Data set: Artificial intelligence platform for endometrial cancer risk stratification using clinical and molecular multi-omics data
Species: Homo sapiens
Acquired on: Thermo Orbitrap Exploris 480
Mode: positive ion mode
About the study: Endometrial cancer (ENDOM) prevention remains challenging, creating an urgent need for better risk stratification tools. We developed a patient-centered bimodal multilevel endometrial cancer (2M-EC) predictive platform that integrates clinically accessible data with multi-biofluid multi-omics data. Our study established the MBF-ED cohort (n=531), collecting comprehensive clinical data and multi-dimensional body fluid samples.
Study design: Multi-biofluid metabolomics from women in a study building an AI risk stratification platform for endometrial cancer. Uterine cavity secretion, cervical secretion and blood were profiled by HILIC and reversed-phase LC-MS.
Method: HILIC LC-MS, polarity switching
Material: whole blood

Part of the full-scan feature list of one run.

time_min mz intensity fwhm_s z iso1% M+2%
6.66 578.961 7.7e6 11 - - -
6.66 882.954 7.2e6 6 1 26 -
6.67 292.960 8.6e7 38 1 7 2
6.67 448.978 2.0e7 17 1 14 10
6.67 890.941 1.8e7 16 1 20 -
6.67 755.956 6.5e6 16 - - -
6.69 530.981 2.3e7 16 - - -
6.69 192.024 1.1e7 5 - - -
6.70 374.963 2.9e7 35 - - -
6.70 296.009 2.3e7 5 1 8 -
6.70 214.006 2.2e7 5 - - -
6.70 1054.947 8.6e6 16 - - -
6.73 542.018 1.2e7 5 - - -
6.73 460.015 1.1e7 6 1 19 -
6.73 972.945 1.1e7 17 - - -
6.73 624.022 7.1e6 5 1 19 -
6.74 788.027 6.9e6 5 1 24 -
6.74 706.025 6.8e6 5 - - -
6.75 268.999 8.4e8 22 1 7 1
6.75 104.992 2.7e8 11 - - -
6.75 703.978 1.5e7 16 - - -
6.75 776.990 8.2e6 15 - - -
6.76 784.977 8.8e7 16 - - -
6.76 858.994 6.8e6 14 1 38 -
6.77 1030.987 3.8e7 13 1 25 10
6.78 612.984 1.0e7 17 - - -
6.78 694.988 8.7e6 16 - - -
6.78 1060.009 7.8e6 9 2 65 -
6.78 826.481 7.7e6 13 - - -
6.78 526.988 7.0e6 13 - - -
6.78 785.480 6.7e6 15 - - -
6.79 515.007 4.3e8 14 1 13 3
6.79 186.995 3.9e8 24 1 5 -
6.79 433.004 3.1e8 17 1 12 3
6.79 351.001 8.4e7 19 1 9 -
6.79 1089.029 4.3e7 11 1 28 10
6.79 690.994 1.5e7 11 - - -
6.79 731.996 1.4e7 11 2 44 -
6.79 907.981 1.3e7 14 1 25 -
6.79 649.992 1.1e7 13 2 42 -
